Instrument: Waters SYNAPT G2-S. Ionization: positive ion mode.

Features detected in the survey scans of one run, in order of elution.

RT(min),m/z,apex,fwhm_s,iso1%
22.85,762.5655,6.2e2,87,-
22.85,704.5125,5.5e2,29,-
22.85,822.7482,5.2e2,22,-
22.85,190.1443,4.1e2,29,-
22.85,252.2072,4.0e2,32,-
22.91,813.6135,9.0e2,87,-
22.91,829.6514,7.5e2,29,-
22.91,747.5472,6.7e2,53,-
22.91,551.4969,6.4e2,29,-
22.91,473.3192,6.2e2,46,-
22.91,437.2344,5.4e2,46,-
22.91,848.7664,5.4e2,25,-
22.91,575.4943,5.1e2,78,-
22.91,800.6203,3.1e2,20,-
22.99,836.2218,1.0e3,73,-
22.99,689.1978,8.3e2,49,-
22.99,212.1646,5.9e2,95,-
22.99,789.5962,5.4e2,87,-
22.99,749.5182,4.3e2,49,-
23.05,706.1306,2.2e3,136,-
23.05,837.2260,1.0e3,90,-
23.05,837.6128,9.2e2,61,-
23.05,787.5886,7.7e2,87,-
23.05,523.3019,7.3e2,132,-
23.05,335.1666,7.3e2,37,-
23.05,298.3476,6.8e2,70,-
23.05,733.5419,6.4e2,58,-
23.05,703.4970,5.5e2,46,-
23.05,804.6057,5.3e2,37,-
23.05,679.4358,5.2e2,87,-
23.05,388.2549,5.0e2,107,-
23.05,379.1354,4.8e2,78,-
23.05,746.5453,4.5e2,29,-
23.11,640.5845,8.8e2,144,-
23.11,224.1268,6.8e2,32,-
23.11,271.1516,6.3e2,95,-
23.11,380.2927,6.0e2,53,-
23.11,181.1331,5.5e2,41,-
23.11,773.6016,5.0e2,54,-
23.11,802.6484,5.0e2,29,-
